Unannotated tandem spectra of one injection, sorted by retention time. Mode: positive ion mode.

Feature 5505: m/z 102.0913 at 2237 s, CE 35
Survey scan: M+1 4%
60.169:0.83 | 61.298:0.02 | 74.214:0.22 | 81.719:1.00 | 85.192:0.05 | 90.545:0.31

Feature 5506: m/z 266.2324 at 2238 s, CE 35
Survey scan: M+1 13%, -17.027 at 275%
113.896:0.02 | 194.117:0.02 | 207.053:0.03 | 220.251:0.03 | 225.054:0.03 | 238.077:0.06 | 249.162:1.00 | 250.229:0.05 | 251.014:0.23

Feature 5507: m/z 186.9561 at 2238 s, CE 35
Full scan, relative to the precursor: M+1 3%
97.047:0.18 | 114.993:0.31 | 125.071:0.25 | 128.990:0.08 | 142.896:0.25 | 145.950:1.00 | 164.046:0.06

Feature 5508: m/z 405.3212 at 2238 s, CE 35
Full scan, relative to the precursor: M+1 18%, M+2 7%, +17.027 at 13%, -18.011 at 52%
221.227:0.04 | 239.157:0.08 | 283.058:0.03 | 319.016:0.06 | 324.173:0.11 | 341.661:0.41 | 342.264:1.00 | 345.127:0.05 | 356.231:0.42 | 358.852:0.11 | 360.126:0.29 | 363.880:0.05 | 372.107:0.05 | 373.785:0.13 | 387.132:0.71 | 388.065:0.12 | 389.084:0.09 | 396.080:0.07

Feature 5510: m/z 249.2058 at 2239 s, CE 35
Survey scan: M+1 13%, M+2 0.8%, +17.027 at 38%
101.057:0.06 | 115.117:0.22 | 117.026:0.11 | 173.010:1.00 | 175.023:0.07 | 207.172:0.02 | 231.053:0.05

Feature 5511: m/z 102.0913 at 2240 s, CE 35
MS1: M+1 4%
60.163:0.92 | 61.314:0.02 | 74.178:0.18 | 81.667:1.00 | 85.199:0.05 | 90.526:0.31

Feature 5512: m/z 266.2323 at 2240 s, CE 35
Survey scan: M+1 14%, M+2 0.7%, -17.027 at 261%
224.187:0.02 | 225.160:0.06 | 248.300:0.30 | 249.155:1.00 | 251.144:0.18 | 257.866:0.03

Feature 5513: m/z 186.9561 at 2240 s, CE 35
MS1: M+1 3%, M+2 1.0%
97.047:0.17 | 114.979:0.31 | 125.020:0.25 | 129.044:0.10 | 138.033:0.02 | 142.949:0.25 | 145.943:1.00 | 163.896:0.09

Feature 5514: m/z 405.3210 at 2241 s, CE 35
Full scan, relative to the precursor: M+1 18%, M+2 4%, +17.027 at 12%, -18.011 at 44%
137.082:0.04 | 152.154:0.03 | 158.118:0.02 | 220.058:0.05 | 276.042:0.04 | 288.799:0.03 | 324.207:0.03 | 341.257:0.17 | 342.246:1.00 | 355.813:0.19 | 356.426:0.24 | 360.019:0.32 | 363.749:0.21 | 377.453:0.02 | 381.471:0.06 | 387.146:0.37 | 388.159:0.12 | 395.955:0.05

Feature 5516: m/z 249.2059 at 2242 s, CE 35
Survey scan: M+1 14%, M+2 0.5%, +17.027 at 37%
101.054:0.07 | 115.053:0.32 | 117.086:0.14 | 173.118:1.00 | 174.861:0.08 | 207.089:0.03 | 229.036:0.02 | 230.913:0.09

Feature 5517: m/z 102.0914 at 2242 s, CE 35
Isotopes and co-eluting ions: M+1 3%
60.170:0.88 | 74.131:0.17 | 81.681:1.00 | 85.236:0.03 | 90.365:0.36

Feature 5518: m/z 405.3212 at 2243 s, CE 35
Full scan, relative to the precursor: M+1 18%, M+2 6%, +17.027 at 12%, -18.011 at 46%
193.099:0.05 | 256.825:0.08 | 279.072:0.05 | 329.009:0.11 | 341.279:0.18 | 342.250:1.00 | 356.084:0.31 | 359.212:0.07 | 360.071:0.31 | 362.661:0.05 | 363.896:0.19 | 370.030:0.06 | 373.138:0.07 | 374.203:0.06 | 377.167:0.06 | 383.926:0.11 | 387.124:0.61 | 395.963:0.08

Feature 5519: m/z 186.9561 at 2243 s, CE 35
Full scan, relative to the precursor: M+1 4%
97.010:0.15 | 114.974:0.26 | 124.987:0.24 | 129.024:0.08 | 138.057:0.02 | 142.177:0.03 | 143.075:0.22 | 146.037:1.00 | 163.967:0.07

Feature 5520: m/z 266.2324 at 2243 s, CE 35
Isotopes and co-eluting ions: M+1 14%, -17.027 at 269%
136.100:0.03 | 139.029:0.02 | 150.184:0.03 | 219.885:0.02 | 224.035:0.03 | 225.087:0.09 | 238.070:0.07 | 242.942:0.02 | 247.236:0.02 | 249.103:1.00 | 251.068:0.24 | 257.056:0.03

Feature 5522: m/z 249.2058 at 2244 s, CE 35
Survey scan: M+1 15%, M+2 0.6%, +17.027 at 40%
101.091:0.05 | 114.992:0.32 | 172.967:1.00 | 175.018:0.07 | 207.046:0.02 | 229.010:0.03 | 230.987:0.07

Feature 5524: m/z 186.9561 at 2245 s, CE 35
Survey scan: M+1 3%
88.112:0.02 | 97.052:0.17 | 114.996:0.29 | 125.095:0.25 | 129.075:0.08 | 143.067:0.23 | 145.914:1.00 | 164.003:0.07

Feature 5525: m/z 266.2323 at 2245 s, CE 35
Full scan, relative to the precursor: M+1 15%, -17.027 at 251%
135.133:0.03 | 160.208:0.04 | 219.946:0.03 | 224.043:0.06 | 225.243:0.04 | 238.116:0.07 | 249.090:1.00 | 251.074:0.34

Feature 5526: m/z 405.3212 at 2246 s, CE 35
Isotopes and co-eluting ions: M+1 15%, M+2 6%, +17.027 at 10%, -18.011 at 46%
155.146:0.03 | 205.214:0.03 | 269.223:0.02 | 277.032:0.03 | 305.237:0.02 | 324.201:0.07 | 332.853:0.02 | 338.214:0.03 | 342.109:1.00 | 356.212:0.28 | 360.314:0.28 | 363.904:0.04 | 367.213:0.03 | 369.365:0.10 | 385.364:0.03 | 387.072:0.33 | 387.881:0.09 | 391.898:0.03

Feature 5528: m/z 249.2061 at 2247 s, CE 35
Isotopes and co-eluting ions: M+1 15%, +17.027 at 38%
114.983:0.30 | 117.150:0.09 | 173.029:1.00 | 175.112:0.05 | 207.159:0.03 | 228.928:0.02 | 229.888:0.02 | 231.055:0.07

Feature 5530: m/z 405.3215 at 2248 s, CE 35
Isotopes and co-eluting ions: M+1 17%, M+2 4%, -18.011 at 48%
155.121:0.05 | 157.034:0.04 | 193.233:0.05 | 303.100:0.04 | 324.232:0.06 | 331.051:0.05 | 337.153:0.04 | 338.171:0.07 | 341.688:0.54 | 342.348:1.00 | 356.129:0.45 | 359.149:0.11 | 360.230:0.19 | 363.893:0.05 | 373.083:0.04 | 387.177:0.46 | 388.269:0.15 | 395.788:0.04

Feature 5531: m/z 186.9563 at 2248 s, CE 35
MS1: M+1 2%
97.068:0.18 | 114.991:0.31 | 125.010:0.22 | 128.976:0.10 | 138.033:0.03 | 142.898:0.28 | 145.919:1.00 | 163.920:0.08

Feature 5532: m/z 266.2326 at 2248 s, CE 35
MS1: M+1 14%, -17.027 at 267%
81.089:0.03 | 85.079:0.03 | 122.151:0.02 | 152.120:0.02 | 178.130:0.05 | 194.135:0.03 | 210.021:0.05 | 220.075:0.07 | 224.196:0.09 | 225.258:0.06 | 238.209:0.15 | 247.985:0.32 | 248.985:1.00 | 251.113:0.14 | 256.871:0.03

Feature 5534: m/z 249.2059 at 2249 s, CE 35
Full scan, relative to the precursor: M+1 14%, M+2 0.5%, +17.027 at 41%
101.020:0.06 | 114.930:0.38 | 117.119:0.12 | 173.106:1.00 | 175.093:0.08 | 206.953:0.02 | 230.991:0.08

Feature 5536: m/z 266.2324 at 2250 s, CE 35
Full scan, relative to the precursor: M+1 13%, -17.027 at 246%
152.145:0.04 | 196.193:0.02 | 206.153:0.05 | 220.145:0.02 | 225.092:0.06 | 238.065:0.06 | 249.239:1.00 | 251.060:0.32 | 254.109:0.03 | 263.165:0.02

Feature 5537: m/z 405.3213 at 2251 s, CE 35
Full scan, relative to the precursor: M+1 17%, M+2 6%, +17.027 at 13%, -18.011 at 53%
154.871:0.04 | 167.190:0.08 | 237.997:0.03 | 282.140:0.03 | 324.068:0.06 | 328.305:0.05 | 338.162:0.12 | 341.220:0.11 | 342.325:1.00 | 347.194:0.04 | 356.220:0.24 | 359.352:0.20 | 360.237:0.19 | 363.704:0.17 | 369.166:0.06 | 374.284:0.05 | 386.847:0.21 | 388.331:0.09

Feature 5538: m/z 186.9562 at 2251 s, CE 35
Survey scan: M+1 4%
97.053:0.17 | 115.059:0.29 | 124.995:0.24 | 129.049:0.10 | 142.933:0.24 | 146.005:1.00 | 163.982:0.07

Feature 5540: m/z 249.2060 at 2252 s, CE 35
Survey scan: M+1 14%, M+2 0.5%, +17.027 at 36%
101.057:0.06 | 114.927:0.36 | 117.075:0.12 | 173.070:1.00 | 175.052:0.07 | 207.041:0.02 | 228.858:0.03 | 230.972:0.07

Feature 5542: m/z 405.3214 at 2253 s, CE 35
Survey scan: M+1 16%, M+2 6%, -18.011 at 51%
222.190:0.04 | 250.271:0.03 | 272.932:0.03 | 307.192:0.17 | 324.150:0.10 | 338.146:0.06 | 341.671:0.41 | 342.418:1.00 | 347.339:0.05 | 356.282:0.28 | 360.028:0.14 | 364.074:0.06 | 366.781:0.03 | 369.185:0.04 | 373.652:0.03 | 376.868:0.06 | 387.243:0.69 | 389.243:0.06

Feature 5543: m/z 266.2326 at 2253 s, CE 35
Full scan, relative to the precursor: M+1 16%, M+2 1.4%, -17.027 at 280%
192.128:0.02 | 194.071:0.03 | 222.129:0.03 | 238.117:0.05 | 245.258:0.05 | 248.275:0.47 | 249.101:1.00 | 250.955:0.19 | 252.226:0.02

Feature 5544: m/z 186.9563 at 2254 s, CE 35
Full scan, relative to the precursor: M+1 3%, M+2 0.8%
97.097:0.16 | 114.990:0.27 | 125.002:0.23 | 128.969:0.08 | 143.040:0.27 | 145.969:1.00 | 163.896:0.06

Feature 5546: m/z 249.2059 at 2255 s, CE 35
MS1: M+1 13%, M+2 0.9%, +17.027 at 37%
101.073:0.05 | 114.979:0.34 | 117.064:0.14 | 133.074:0.02 | 173.050:1.00 | 175.117:0.06 | 207.054:0.03 | 230.931:0.08

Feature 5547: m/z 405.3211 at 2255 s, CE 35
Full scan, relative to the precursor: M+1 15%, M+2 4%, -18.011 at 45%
155.043:0.08 | 233.129:0.04 | 257.993:0.03 | 259.273:0.05 | 305.193:0.11 | 338.269:0.11 | 339.172:0.04 | 342.295:1.00 | 349.306:0.09 | 353.987:0.07 | 355.985:0.46 | 358.850:0.10 | 360.205:0.26 | 360.924:0.04 | 369.439:0.08 | 373.757:0.12 | 387.234:0.62 | 388.233:0.13

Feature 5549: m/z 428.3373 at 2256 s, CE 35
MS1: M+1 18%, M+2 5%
129.096:0.05 | 169.038:0.06 | 232.178:0.06 | 233.270:0.09 | 256.258:0.05 | 274.226:0.08 | 286.795:0.08 | 288.086:0.08 | 339.362:0.05 | 371.287:0.06 | 381.835:0.17 | 382.932:0.06 | 387.342:1.00 | 404.434:0.34 | 405.193:0.09 | 410.204:0.22 | 411.217:0.09 | 418.966:0.11

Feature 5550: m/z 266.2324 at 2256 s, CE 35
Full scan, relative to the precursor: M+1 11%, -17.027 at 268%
150.145:0.04 | 188.113:0.03 | 220.077:0.06 | 225.068:0.07 | 238.144:0.06 | 245.222:0.03 | 249.040:1.00 | 251.064:0.18

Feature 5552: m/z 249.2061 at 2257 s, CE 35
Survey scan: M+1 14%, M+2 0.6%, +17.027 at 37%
115.031:0.28 | 116.996:0.11 | 172.956:1.00 | 174.980:0.08 | 191.111:0.02 | 207.103:0.04 | 231.046:0.08

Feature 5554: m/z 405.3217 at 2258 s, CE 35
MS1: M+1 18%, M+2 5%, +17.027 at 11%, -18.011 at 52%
155.138:0.06 | 216.967:0.03 | 293.160:0.04 | 311.234:0.07 | 328.052:0.03 | 333.369:0.04 | 341.193:0.15 | 342.212:1.00 | 343.138:0.04 | 355.205:0.11 | 356.200:0.53 | 363.801:0.04 | 370.208:0.03 | 381.899:0.04 | 387.337:0.30 | 388.377:0.07 | 400.866:0.03 | 403.820:0.03

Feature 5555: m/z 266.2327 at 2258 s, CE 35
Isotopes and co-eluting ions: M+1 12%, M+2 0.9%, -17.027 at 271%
95.006:0.03 | 140.184:0.03 | 156.072:0.03 | 165.102:0.02 | 174.848:0.02 | 206.076:0.04 | 210.192:0.03 | 220.118:0.02 | 235.220:0.04 | 238.145:0.05 | 248.169:0.31 | 249.135:1.00 | 249.983:0.07 | 251.112:0.17

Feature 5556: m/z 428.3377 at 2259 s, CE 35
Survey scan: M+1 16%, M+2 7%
245.749:0.06 | 292.114:0.12 | 331.332:0.10 | 341.117:0.06 | 363.698:0.11 | 365.044:0.23 | 366.921:0.10 | 368.392:0.07 | 378.863:0.20 | 386.748:0.10 | 387.373:1.00 | 392.811:0.14 | 399.771:0.07 | 404.434:0.77 | 405.066:0.24 | 410.183:0.64 | 411.156:0.15 | 412.389:0.09

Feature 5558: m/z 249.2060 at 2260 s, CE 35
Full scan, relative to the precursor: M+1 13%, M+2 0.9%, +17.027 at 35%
101.088:0.06 | 114.923:0.34 | 117.134:0.12 | 173.030:1.00 | 175.219:0.04 | 207.032:0.04 | 229.032:0.05 | 230.894:0.09

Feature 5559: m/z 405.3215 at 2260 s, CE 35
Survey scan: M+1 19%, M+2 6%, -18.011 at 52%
248.173:0.05 | 251.233:0.05 | 274.990:0.05 | 313.817:0.07 | 324.254:0.08 | 331.220:0.06 | 338.236:0.13 | 342.298:1.00 | 348.059:0.04 | 356.090:0.32 | 360.267:0.26 | 361.136:0.07 | 363.237:0.05 | 369.253:0.04 | 374.144:0.04 | 387.285:0.48 | 388.200:0.05 | 403.189:0.04

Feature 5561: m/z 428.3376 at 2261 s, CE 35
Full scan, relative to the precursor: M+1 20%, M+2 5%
341.141:0.09 | 352.235:0.08 | 358.351:0.06 | 365.165:0.54 | 368.171:0.09 | 369.085:0.13 | 371.818:0.08 | 382.189:0.13 | 383.232:0.13 | 383.883:0.07 | 387.296:1.00 | 395.765:0.08 | 397.023:0.17 | 398.770:0.08 | 410.376:0.41 | 411.466:0.12 | 412.237:0.06 | 413.095:0.06

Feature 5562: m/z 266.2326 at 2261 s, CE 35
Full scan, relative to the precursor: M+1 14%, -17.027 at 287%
96.079:0.03 | 152.195:0.03 | 166.167:0.03 | 168.159:0.05 | 178.799:0.02 | 222.174:0.02 | 224.181:0.08 | 225.016:0.06 | 238.207:0.04 | 245.045:0.05 | 248.234:0.28 | 249.104:1.00 | 250.986:0.21

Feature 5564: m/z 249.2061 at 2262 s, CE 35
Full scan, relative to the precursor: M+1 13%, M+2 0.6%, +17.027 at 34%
101.087:0.07 | 115.099:0.26 | 117.060:0.13 | 173.079:1.00 | 174.173:0.02 | 174.982:0.07 | 207.046:0.03 | 231.130:0.08

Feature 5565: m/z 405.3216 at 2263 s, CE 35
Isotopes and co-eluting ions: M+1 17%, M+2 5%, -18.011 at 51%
155.092:0.11 | 239.230:0.03 | 277.774:0.11 | 281.057:0.03 | 325.212:0.06 | 329.142:0.05 | 341.020:0.22 | 342.197:1.00 | 355.184:0.05 | 356.067:0.29 | 358.253:0.04 | 359.679:0.04 | 360.339:0.15 | 363.026:0.03 | 370.329:0.06 | 373.703:0.04 | 387.215:0.47 | 388.089:0.08

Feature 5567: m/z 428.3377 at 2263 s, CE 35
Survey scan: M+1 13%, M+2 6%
205.149:0.05 | 271.699:0.08 | 301.273:0.09 | 326.950:0.07 | 338.995:0.12 | 354.378:0.05 | 358.346:0.09 | 368.940:0.07 | 378.804:0.08 | 383.328:0.05 | 387.287:1.00 | 397.131:0.06 | 404.218:0.29 | 404.895:0.70 | 410.275:0.34 | 411.000:0.15 | 412.067:0.07 | 412.930:0.05

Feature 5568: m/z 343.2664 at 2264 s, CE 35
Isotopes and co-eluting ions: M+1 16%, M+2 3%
247.193:0.03 | 307.208:0.04 | 325.205:1.00

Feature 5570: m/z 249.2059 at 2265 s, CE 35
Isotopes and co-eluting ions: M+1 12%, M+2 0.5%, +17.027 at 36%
114.978:0.31 | 117.017:0.10 | 172.989:1.00 | 175.010:0.06 | 207.081:0.03 | 228.850:0.05 | 229.765:0.05 | 230.986:0.08

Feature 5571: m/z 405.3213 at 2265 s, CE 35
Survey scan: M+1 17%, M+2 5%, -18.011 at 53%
124.985:0.04 | 137.067:0.09 | 175.088:0.06 | 211.011:0.04 | 276.171:0.04 | 279.284:0.04 | 314.085:0.05 | 324.045:0.04 | 338.214:0.06 | 342.356:1.00 | 356.093:0.50 | 359.404:0.12 | 360.160:0.41 | 364.014:0.07 | 370.016:0.05 | 374.211:0.06 | 377.338:0.05 | 387.306:0.31

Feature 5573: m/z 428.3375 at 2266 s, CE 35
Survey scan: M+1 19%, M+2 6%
129.166:0.16 | 213.248:0.11 | 244.812:0.13 | 281.325:0.11 | 297.985:0.23 | 325.897:0.24 | 344.383:0.20 | 364.752:0.24 | 365.384:0.14 | 368.393:0.16 | 378.787:0.17 | 381.747:0.13 | 382.439:0.17 | 387.264:1.00 | 392.756:0.22 | 409.938:0.60 | 411.315:0.43 | 412.214:0.17

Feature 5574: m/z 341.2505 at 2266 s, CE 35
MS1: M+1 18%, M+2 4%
149.197:0.02 | 245.271:0.02 | 247.312:0.04 | 305.291:0.04 | 323.235:1.00

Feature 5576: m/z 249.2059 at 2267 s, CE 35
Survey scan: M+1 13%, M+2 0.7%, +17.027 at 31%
115.073:0.26 | 173.037:1.00 | 174.903:0.07 | 207.184:0.02 | 231.096:0.07

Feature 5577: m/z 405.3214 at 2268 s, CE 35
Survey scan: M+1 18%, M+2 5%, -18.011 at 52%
249.163:0.08 | 279.171:0.11 | 324.150:0.06 | 338.093:0.08 | 341.780:0.37 | 342.416:1.00 | 356.180:0.34 | 358.722:0.25 | 359.838:0.12 | 360.716:0.12 | 363.026:0.06 | 364.105:0.06 | 377.328:0.10 | 386.317:0.05 | 387.301:0.22 | 389.230:0.07 | 390.762:0.07 | 395.871:0.09

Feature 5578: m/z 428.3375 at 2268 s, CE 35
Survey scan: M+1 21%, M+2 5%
185.040:0.07 | 226.931:0.07 | 272.952:0.06 | 288.178:0.07 | 333.337:0.09 | 349.800:0.09 | 355.195:0.08 | 365.341:0.20 | 379.340:0.19 | 382.312:0.16 | 383.168:0.07 | 387.129:1.00 | 392.206:0.07 | 392.898:0.09 | 409.758:0.21 | 410.366:0.11 | 411.066:0.33 | 418.777:0.07

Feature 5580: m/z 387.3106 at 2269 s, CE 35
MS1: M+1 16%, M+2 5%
119.061:0.14 | 133.162:0.12 | 135.095:1.00 | 137.102:0.03 | 151.062:0.19 | 369.317:0.03 | 378.275:0.02

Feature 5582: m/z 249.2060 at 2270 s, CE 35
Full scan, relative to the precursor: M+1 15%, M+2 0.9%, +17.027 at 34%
115.086:0.22 | 117.047:0.10 | 173.003:1.00 | 175.095:0.06 | 191.068:0.03 | 207.048:0.02 | 230.972:0.07

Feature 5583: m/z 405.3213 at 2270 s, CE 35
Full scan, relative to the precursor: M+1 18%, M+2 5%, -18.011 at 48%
155.037:0.04 | 247.173:0.03 | 258.297:0.02 | 313.001:0.03 | 338.129:0.04 | 341.233:0.06 | 342.328:1.00 | 346.808:0.02 | 356.168:0.28 | 359.045:0.05 | 360.087:0.13 | 364.170:0.04 | 370.148:0.03 | 374.013:0.03 | 387.244:0.21 | 388.333:0.07

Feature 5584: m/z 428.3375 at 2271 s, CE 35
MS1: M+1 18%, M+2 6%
207.164:0.07 | 269.086:0.16 | 287.977:0.09 | 305.329:0.08 | 315.859:0.09 | 319.274:0.11 | 340.952:0.08 | 350.083:0.09 | 358.736:0.08 | 365.267:0.19 | 379.339:0.15 | 382.465:0.29 | 383.395:0.18 | 387.198:1.00 | 392.990:0.24 | 404.862:0.46 | 410.191:0.60 | 411.152:0.07

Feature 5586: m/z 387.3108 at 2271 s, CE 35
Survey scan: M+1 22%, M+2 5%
119.064:0.14 | 133.034:0.13 | 135.086:1.00 | 137.144:0.03 | 151.070:0.19

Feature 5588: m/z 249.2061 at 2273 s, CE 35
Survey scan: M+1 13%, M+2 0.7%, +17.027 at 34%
101.116:0.05 | 114.952:0.29 | 172.986:1.00 | 175.029:0.06 | 191.148:0.02 | 207.065:0.03 | 229.011:0.03 | 229.821:0.04 | 231.021:0.07

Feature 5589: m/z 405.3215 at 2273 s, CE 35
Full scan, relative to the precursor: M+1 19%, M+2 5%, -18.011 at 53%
121.157:0.03 | 137.158:0.06 | 169.091:0.04 | 251.162:0.05 | 280.130:0.03 | 327.363:0.06 | 338.171:0.10 | 341.354:0.12 | 342.323:1.00 | 343.352:0.04 | 356.239:0.32 | 359.166:0.08 | 360.023:0.19 | 363.147:0.11 | 369.748:0.05 | 386.714:0.08 | 387.381:0.30 | 388.149:0.08

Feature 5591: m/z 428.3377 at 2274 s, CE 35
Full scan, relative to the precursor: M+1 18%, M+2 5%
214.107:0.09 | 217.906:0.10 | 242.141:0.14 | 269.037:0.11 | 296.270:0.09 | 300.228:0.08 | 312.716:0.13 | 344.395:0.12 | 349.156:0.09 | 365.406:0.14 | 379.377:0.07 | 387.225:1.00 | 408.773:0.13 | 410.244:0.83 | 411.279:0.22 | 412.064:0.12 | 413.056:0.26 | 419.851:0.17

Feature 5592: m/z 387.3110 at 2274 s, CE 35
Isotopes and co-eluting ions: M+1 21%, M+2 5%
119.081:0.13 | 133.083:0.11 | 135.101:1.00 | 137.033:0.03 | 151.035:0.18 | 369.165:0.02

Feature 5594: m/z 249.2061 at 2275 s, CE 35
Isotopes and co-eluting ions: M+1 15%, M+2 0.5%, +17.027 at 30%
101.087:0.05 | 114.951:0.28 | 116.989:0.10 | 173.018:1.00 | 175.119:0.06 | 191.209:0.03 | 207.118:0.03 | 231.072:0.05

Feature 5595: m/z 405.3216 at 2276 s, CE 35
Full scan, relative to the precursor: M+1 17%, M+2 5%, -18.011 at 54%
137.096:0.04 | 153.128:0.03 | 155.184:0.05 | 172.022:0.04 | 224.803:0.03 | 294.244:0.04 | 338.231:0.08 | 342.311:1.00 | 349.734:0.05 | 355.844:0.43 | 359.152:0.04 | 360.323:0.37 | 363.419:0.03 | 364.076:0.06 | 369.218:0.06 | 373.904:0.06 | 387.170:0.73 | 388.227:0.08

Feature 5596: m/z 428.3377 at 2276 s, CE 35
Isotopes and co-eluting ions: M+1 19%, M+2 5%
140.924:0.06 | 203.979:0.06 | 249.292:0.08 | 261.315:0.10 | 269.149:0.07 | 322.345:0.07 | 341.277:0.10 | 364.205:0.06 | 379.265:0.15 | 381.431:0.18 | 387.238:1.00 | 391.911:0.08 | 396.869:0.10 | 404.062:0.15 | 404.843:0.32 | 407.652:0.08 | 410.220:0.62 | 411.089:0.24

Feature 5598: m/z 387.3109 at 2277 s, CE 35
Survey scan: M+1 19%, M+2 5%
119.114:0.12 | 133.046:0.11 | 135.100:1.00 | 137.079:0.03 | 151.121:0.20 | 369.136:0.02

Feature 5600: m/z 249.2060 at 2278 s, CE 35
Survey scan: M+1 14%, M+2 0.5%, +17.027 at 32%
101.017:0.04 | 114.968:0.27 | 117.070:0.08 | 172.964:1.00 | 175.101:0.05 | 190.973:0.04 | 206.999:0.03 | 229.027:0.03 | 229.778:0.04 | 231.021:0.05

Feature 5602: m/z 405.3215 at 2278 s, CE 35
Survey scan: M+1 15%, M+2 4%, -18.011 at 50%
155.147:0.05 | 164.160:0.03 | 207.050:0.06 | 271.324:0.03 | 305.293:0.05 | 317.220:0.03 | 338.319:0.05 | 341.154:0.09 | 342.313:1.00 | 356.105:0.27 | 360.263:0.14 | 363.799:0.10 | 367.680:0.04 | 377.418:0.02 | 384.341:0.03 | 387.246:0.35 | 388.265:0.17 | 394.307:0.04

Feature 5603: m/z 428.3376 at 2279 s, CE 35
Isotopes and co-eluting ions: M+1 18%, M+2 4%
287.163:0.14 | 340.700:0.12 | 341.375:0.12 | 351.910:0.11 | 364.713:0.20 | 379.072:0.20 | 382.190:0.16 | 383.369:0.09 | 387.213:1.00 | 392.066:0.08 | 393.069:0.10 | 396.297:0.09 | 403.172:0.13 | 404.683:0.62 | 407.201:0.10 | 409.295:0.08 | 410.330:0.65 | 411.148:0.11

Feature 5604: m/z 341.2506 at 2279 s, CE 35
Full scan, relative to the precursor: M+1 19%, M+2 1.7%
135.119:0.04 | 149.140:0.03 | 299.112:0.02 | 305.225:0.03 | 323.293:1.00

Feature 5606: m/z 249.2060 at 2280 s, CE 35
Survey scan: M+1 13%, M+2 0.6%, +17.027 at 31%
101.060:0.06 | 115.081:0.24 | 172.989:1.00 | 175.087:0.05 | 191.021:0.05 | 207.076:0.03 | 231.026:0.07

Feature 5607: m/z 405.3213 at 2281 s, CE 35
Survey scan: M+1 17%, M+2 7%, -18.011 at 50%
213.211:0.03 | 310.058:0.03 | 312.888:0.03 | 324.304:0.08 | 341.228:0.09 | 342.247:1.00 | 343.024:0.09 | 347.128:0.04 | 356.180:0.24 | 359.087:0.08 | 360.072:0.31 | 365.180:0.06 | 369.928:0.03 | 374.353:0.04 | 387.231:0.52 | 388.364:0.09 | 389.055:0.03 | 396.390:0.04

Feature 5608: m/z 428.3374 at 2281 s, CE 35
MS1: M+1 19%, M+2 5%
272.065:0.06 | 311.139:0.08 | 314.191:0.05 | 323.161:0.13 | 340.145:0.05 | 349.962:0.16 | 369.141:0.11 | 372.212:0.15 | 383.066:0.06 | 387.376:1.00 | 392.292:0.10 | 404.692:0.61 | 407.456:0.07 | 410.241:0.36 | 411.292:0.17 | 412.256:0.05 | 412.952:0.05 | 418.892:0.04

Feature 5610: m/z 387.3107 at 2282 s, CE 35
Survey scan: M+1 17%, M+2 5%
119.059:0.13 | 133.037:0.11 | 135.092:1.00 | 137.150:0.02 | 151.099:0.18 | 369.231:0.02

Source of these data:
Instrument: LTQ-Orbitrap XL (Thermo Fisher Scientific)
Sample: blank or medium control
Study: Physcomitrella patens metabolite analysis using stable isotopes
